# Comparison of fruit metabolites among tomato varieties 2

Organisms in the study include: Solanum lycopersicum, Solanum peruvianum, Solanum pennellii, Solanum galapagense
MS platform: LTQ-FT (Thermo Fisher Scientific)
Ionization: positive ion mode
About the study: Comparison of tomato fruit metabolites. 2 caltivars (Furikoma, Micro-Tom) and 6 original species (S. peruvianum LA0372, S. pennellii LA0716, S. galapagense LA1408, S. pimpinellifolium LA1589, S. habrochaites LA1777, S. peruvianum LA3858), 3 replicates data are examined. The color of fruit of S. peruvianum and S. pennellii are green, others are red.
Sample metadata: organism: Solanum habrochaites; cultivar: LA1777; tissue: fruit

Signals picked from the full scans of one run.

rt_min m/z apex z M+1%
18.27 464.213 7.9e4 1 20
18.27 447.181 2.6e4 - -
18.27 464.206 1.3e4 - -
18.30 502.255 5.9e4 1 35
18.30 622.178 4.6e4 - -
18.30 357.119 3.6e4 - -
18.30 521.203 2.5e4 - -
18.30 448.157 2.1e4 - -
18.30 527.287 2.1e4 - -
18.33 790.199 3.1e4 - -
18.33 469.355 1.8e4 - -
18.33 1495.782 1.2e4 - -
18.33 502.248 1.1e4 - -
18.36 591.266 6.9e4 - -
18.36 617.235 3.7e4 1 27
18.36 269.810 8.6e3 - -
18.36 810.937 8.2e3 - -
18.39 472.245 4.8e4 - -
18.39 540.948 3.0e4 - -
18.39 488.276 1.4e4 - -
18.39 429.207 1.3e4 - -
18.39 199.030 1.1e4 - -
18.42 707.183 5.2e4 1 36
18.42 365.177 1.5e4 - -
18.46 457.156 2.5e4 - -
18.46 810.886 1.4e4 - -
18.46 610.297 1.0e4 - -
18.46 810.436 8.0e3 - -
18.49 535.146 5.3e4 - -
18.49 540.613 3.8e4 - -
18.49 593.282 3.0e4 - -
18.49 535.137 1.3e4 - -
18.49 324.208 8.2e3 - -
18.49 772.190 7.6e3 - -
18.52 689.320 2.2e4 - -
18.55 357.117 4.3e4 - -
18.55 697.185 2.7e4 - -
18.55 195.088 1.3e4 - -
18.55 207.159 1.3e4 - -
18.55 325.113 1.2e4 - -
18.58 379.039 5.5e4 1 19
18.58 355.099 4.2e4 - -
18.58 487.167 4.2e4 - -
18.58 859.254 3.9e4 - -
18.61 445.129 8.3e4 1 17
18.61 373.110 4.3e4 - -
18.61 607.188 3.4e4 - -
18.61 374.141 1.5e4 - -
18.61 252.217 1.2e4 - -
18.65 730.259 4.5e4 - -
18.65 519.172 4.4e4 - -
18.65 743.315 3.5e4 - -
18.68 988.474 1.4e4 - -
18.71 378.039 2.6e4 - -
18.74 532.222 4.6e4 - -
18.74 499.256 4.1e4 - -
18.74 593.281 2.7e4 - -
18.74 239.212 1.5e4 - -
18.77 448.161 2.0e4 - -
18.77 965.397 2.0e4 - -
18.77 224.186 1.3e4 - -
18.77 382.030 1.3e4 - -
18.80 432.145 2.6e4 - -
18.80 525.272 2.2e4 - -
18.83 447.144 3.7e4 - -
18.83 429.213 1.8e4 - -
18.83 143.118 1.3e4 - -
18.83 610.297 7.0e3 - -
18.86 142.098 6.5e4 - -
18.86 377.042 5.3e4 - -
18.86 447.223 2.6e4 - -
18.86 609.301 1.1e4 - -
18.89 689.319 2.6e4 - -
18.89 811.400 7.2e3 - -
18.92 285.097 5.4e4 - -
18.92 266.233 2.9e4 - -
18.92 1118.728 1.8e4 1 79
18.92 325.113 1.4e4 - -
18.92 385.109 1.2e4 - -
18.95 142.098 6.6e4 - -
18.98 418.281 7.7e4 - -
18.98 709.200 2.8e4 - -
18.98 503.217 2.0e4 - -
18.98 810.437 1.2e4 - -
19.01 367.198 3.4e4 - -
19.04 627.113 1.6e4 - -
19.04 195.088 1.2e4 - -
19.06 235.183 2.3e4 - -
19.06 810.938 9.4e3 - -
19.06 391.285 8.2e3 - -
19.10 440.219 3.2e4 - -
19.10 737.327 2.4e4 - -
19.10 431.229 1.3e4 - -
19.10 434.197 1.2e4 - -
19.13 426.086 5.1e4 - -
19.13 198.185 1.5e4 - -
19.16 377.042 5.4e4 - -
19.16 142.098 5.0e4 - -
19.16 933.268 5.0e4 - -
19.16 415.124 2.8e4 - -
19.16 439.255 2.5e4 - -
19.20 609.293 2.6e4 - -
19.20 730.330 1.6e4 - -
19.20 224.186 1.5e4 - -
19.23 429.212 4.7e4 - -
19.23 591.255 3.1e4 - -
19.23 143.118 1.3e4 - -
19.26 378.039 3.1e4 - -
19.26 304.248 2.4e4 - -
19.26 484.175 1.5e4 - -
19.28 527.167 6.2e4 - -
19.28 381.036 2.0e4 - -
19.28 810.900 1.9e4 - -
19.28 541.282 1.4e4 - -
19.28 527.159 1.2e4 - -
19.31 515.204 7.9e4 - -
19.31 557.281 5.7e4 - -
19.31 294.264 1.7e4 - -
19.31 707.183 1.5e4 - -
19.34 612.182 8.1e4 - -
19.34 367.197 7.1e4 - -
19.34 142.098 5.8e4 - -
19.34 304.249 5.6e4 - -
19.34 485.130 4.7e4 - -
19.34 515.195 1.6e4 - -
19.34 515.213 1.2e4 - -
19.34 379.035 9.7e3 - -
19.34 540.604 9.2e3 - -
19.36 505.135 4.1e4 - -
19.36 612.205 3.4e4 - -
19.36 810.399 2.5e4 - -
19.36 645.315 2.4e4 - -
19.36 485.123 1.5e4 - -
19.36 195.088 1.5e4 - -
19.36 610.214 1.3e4 - -
19.36 309.998 1.3e4 - -
19.39 357.119 4.1e4 - -
19.39 593.282 2.9e4 - -
19.39 667.189 2.5e4 - -
19.39 811.922 2.3e4 - -
19.39 487.167 2.1e4 - -
19.39 610.297 8.2e3 - -
19.42 479.203 5.7e4 1 18
19.42 638.267 4.3e4 - -
19.42 457.149 2.0e4 - -
19.42 325.112 1.7e4 - -
19.42 1119.731 1.3e4 - -
19.42 283.154 1.1e4 - -
19.45 723.363 4.9e4 - -
19.45 543.219 2.8e4 - -
19.45 573.256 2.4e4 - -
19.45 207.159 1.2e4 - -
19.48 445.129 5.8e4 - -
19.51 142.098 7.6e4 1 15
19.51 236.184 4.6e4 - -
19.51 1495.785 1.5e4 - -
19.54 823.330 5.2e4 - -
19.54 534.240 4.5e4 - -
19.54 636.298 4.1e4 - -
19.54 619.212 3.4e4 - -
19.54 669.192 1.1e4 - -
19.57 142.098 6.0e4 1 19
19.57 486.133 9.0e3 - -
19.60 386.164 3.1e4 - -
19.63 249.206 3.2e4 - -
19.63 450.141 3.1e4 - -
19.63 339.106 3.1e4 - -
19.63 810.382 1.1e4 - -
19.66 379.039 5.6e4 - -
19.66 443.182 5.5e4 - -
19.66 533.251 4.0e4 1 36
19.66 1118.728 1.6e4 - -
19.69 621.241 4.7e4 - -
19.69 547.146 4.2e4 - -
19.69 295.103 3.6e4 - -
19.73 236.184 4.5e4 - -
19.73 612.210 1.3e4 - -
19.73 195.088 1.1e4 - -
19.73 485.122 9.5e3 - -
19.76 456.181 3.9e4 - -
19.76 541.282 8.6e3 - -
19.83 947.288 2.5e4 - -
19.83 467.120 2.1e4 - -
19.86 142.098 6.4e4 - -
19.86 448.125 5.9e4 - -
19.86 377.042 5.3e4 - -
19.86 347.133 5.0e4 - -
19.86 429.212 4.1e4 - -
19.86 376.043 2.7e4 - -
19.86 198.186 1.6e4 - -
19.86 308.001 1.2e4 - -
19.89 411.203 1.7e4 - -
19.93 555.283 5.7e4 - -
19.93 1108.560 5.1e4 - -
19.93 595.406 3.0e4 - -
19.93 589.313 2.7e4 - -
19.93 594.391 1.4e4 - -
19.93 252.217 9.4e3 - -
19.96 412.197 7.1e4 - -
19.96 143.118 1.0e4 - -
19.96 609.301 9.2e3 - -
19.99 597.135 7.1e4 - -
19.99 517.193 5.6e4 - -
19.99 378.039 3.2e4 - -
19.99 591.266 3.0e4 - -
19.99 589.250 1.3e4 - -
20.02 413.216 3.5e4 - -
20.05 532.214 6.1e4 - -
20.05 448.125 4.5e4 - -
20.05 469.355 2.2e4 - -
20.07 251.164 5.7e4 - -
20.07 534.239 2.5e4 - -
20.14 233.154 6.0e4 - -
20.14 593.282 4.2e4 - -
20.14 525.770 4.1e4 - -
20.14 594.391 3.2e4 - -
20.14 487.168 2.9e4 - -
20.14 448.249 1.5e4 - -
20.14 486.133 8.8e3 - -
20.17 249.149 3.3e4 - -
20.17 446.182 2.7e4 - -
20.20 142.098 7.3e4 - -
20.20 429.213 5.8e4 - -
20.20 533.251 3.9e4 - -
20.20 751.304 2.5e4 - -
20.23 377.042 4.8e4 - -
20.23 810.399 2.0e4 - -
20.23 589.251 1.2e4 - -
20.23 429.204 9.8e3 - -
20.25 249.206 3.4e4 - -
20.25 730.331 2.8e4 - -
20.25 207.159 1.3e4 - -
20.28 449.166 1.3e4 - -
20.31 445.208 3.1e4 - -
20.31 610.275 2.7e4 - -
20.31 306.170 2.5e4 - -
20.31 515.177 2.3e4 - -
20.31 807.200 2.1e4 - -
20.31 309.998 1.3e4 - -
20.31 378.046 7.8e3 - -
20.34 737.325 6.3e4 1 32
20.34 142.097 5.2e4 - -
20.34 592.385 5.0e4 1 27
20.34 524.771 3.4e4 2 53
20.34 427.197 2.0e4 - -
20.34 485.122 7.5e3 - -
20.37 476.185 5.6e4 - -
20.37 266.233 3.5e4 - -
20.40 503.185 3.9e4 - -
20.40 609.293 2.6e4 - -
20.40 1049.540 2.5e4 - -
20.40 347.170 1.3e4 - -
20.40 810.437 1.2e4 - -
20.43 249.206 3.5e4 - -
20.43 469.355 2.1e4 - -
20.43 1048.502 7.4e3 - -
20.46 377.042 5.0e4 - -
20.46 540.948 3.4e4 - -
20.46 381.036 1.9e4 - -
20.46 198.185 1.8e4 - -
20.46 661.271 8.0e3 - -
20.49 1048.537 4.4e4 - -
20.49 517.184 3.7e4 - -
20.49 534.220 2.1e4 - -
20.49 810.883 8.9e3 - -
20.49 199.030 7.9e3 - -
20.52 533.202 7.0e4 - -
20.52 600.330 3.9e4 - -
20.52 429.213 3.8e4 - -
20.52 810.900 1.9e4 - -
20.52 818.414 1.4e4 - -
20.55 534.293 7.9e4 - -
20.55 525.770 7.8e4 2 46
20.55 594.391 6.8e4 - -
20.55 142.098 5.4e4 - -
20.55 432.348 4.0e4 - -
20.55 444.752 2.7e4 - -
20.55 767.831 2.6e4 2 97
20.55 295.103 1.7e4 - -
20.55 610.296 1.1e4 - -
20.55 252.217 8.2e3 - -
20.58 540.613 4.5e4 - -
20.58 249.206 3.4e4 - -
20.58 561.772 2.7e4 - -
20.58 457.150 1.8e4 - -
20.58 308.001 1.2e4 - -
20.62 198.186 1.7e4 - -
20.62 541.283 1.5e4 - -
20.67 563.295 7.5e4 - -
20.67 555.783 4.0e4 - -
20.67 587.235 4.0e4 - -
20.67 195.088 1.3e4 - -
20.67 609.301 1.3e4 - -
20.70 325.113 4.6e4 - -
20.70 593.282 2.9e4 - -
20.70 619.210 2.9e4 - -
20.70 251.164 2.8e4 - -
20.70 525.770 1.5e4 - -
20.70 143.118 1.4e4 - -
20.70 224.186 1.3e4 - -
20.70 382.030 1.2e4 - -
20.74 376.043 2.4e4 - -
20.74 378.046 9.0e3 - -
20.77 823.327 3.5e4 - -
20.77 506.216 1.6e4 - -
20.80 661.273 8.1e4 - -
20.83 501.234 6.8e4 - -
20.83 377.042 5.4e4 - -
20.83 270.097 1.3e4 - -
20.83 612.209 1.1e4 - -
20.86 448.255 7.9e4 - -
20.86 589.251 5.4e4 - -
20.86 517.229 3.1e4 - -
20.86 233.154 1.7e4 - -
20.89 464.156 8.0e4 1 23
20.89 269.175 6.4e4 - -
20.89 413.218 4.5e4 - -
20.89 813.379 2.6e4 - -
20.89 431.223 2.6e4 - -
20.89 1118.729 2.1e4 1 75
20.93 476.192 4.6e4 - -
20.93 266.233 2.7e4 - -
20.93 448.119 1.9e4 - -
20.93 249.149 1.5e4 - -
20.96 324.142 5.5e4 - -
20.99 600.330 1.0e4 - -
21.01 487.168 5.4e4 - -
21.01 868.473 4.5e4 - -
21.01 611.150 4.5e4 - -
21.01 434.740 3.7e4 - -
21.01 1031.466 3.3e4 - -
21.01 267.159 1.8e4 - -
21.01 1031.582 1.5e4 - -
21.04 531.781 8.3e4 2 61
21.04 465.111 4.4e4 - -
21.04 142.098 8.4e3 - -
21.07 195.088 1.1e4 - -
21.07 610.299 9.0e3 - -
21.09 249.206 2.8e4 - -
21.09 576.275 1.8e4 - -
21.12 236.184 5.2e4 - -
21.12 224.186 1.5e4 - -
21.12 233.154 1.1e4 - -
21.12 376.046 1.1e4 - -
21.15 678.299 7.5e4 - -
21.15 499.211 5.6e4 - -
21.15 511.313 3.6e4 - -
21.15 429.207 1.9e4 - -
21.15 611.289 1.8e4 - -
21.15 593.261 1.7e4 - -
21.18 575.273 7.0e4 - -
21.18 1048.542 6.1e4 - -
21.18 592.298 3.2e4 - -
21.18 446.240 2.3e4 - -
21.24 525.288 7.0e4 2 54
21.24 619.210 6.3e4 - -
21.24 450.753 5.2e4 - -
21.27 1036.571 7.0e4 - -
21.27 325.115 6.3e4 - -
21.27 457.149 5.7e4 - -
21.29 871.489 4.9e4 - -
21.29 380.037 4.0e4 - -
21.29 1033.002 3.2e4 - -
21.32 251.165 8.2e4 - -
21.32 1036.552 2.8e4 - -
21.34 142.098 7.0e4 - -
21.34 768.843 5.7e4 - -
21.37 739.341 2.5e4 - -
21.40 395.228 8.1e4 - -
21.40 505.127 7.8e4 1 26
21.40 511.313 1.4e4 - -
21.43 377.042 5.2e4 - -
21.43 380.028 1.9e4 - -
21.43 143.118 1.1e4 - -
21.43 380.043 7.1e3 - -
21.46 432.130 3.2e4 - -
21.46 900.399 1.6e4 - -
21.49 507.151 5.4e4 - -
21.49 249.206 3.3e4 - -
21.49 294.264 1.3e4 - -
21.52 290.175 3.4e4 - -
21.52 411.202 3.4e4 - -
21.52 378.040 3.3e4 - -
21.52 541.282 1.3e4 - -
21.52 195.088 9.1e3 - -
21.55 1002.530 7.4e4 - -
21.55 551.095 4.5e4 - -
21.55 462.140 3.0e4 - -
21.55 589.239 2.3e4 - -
21.55 810.384 1.3e4 2 65
21.55 609.301 1.2e4 - -
21.55 142.100 1.0e4 - -
21.55 251.164 7.3e3 - -
21.58 378.031 5.6e4 1 20
21.58 372.209 5.6e4 - -
21.58 236.184 5.0e4 - -
21.58 527.214 2.2e4 - -
21.58 467.120 1.1e4 - -
21.58 236.181 6.9e3 - -
21.60 643.263 7.1e4 - -
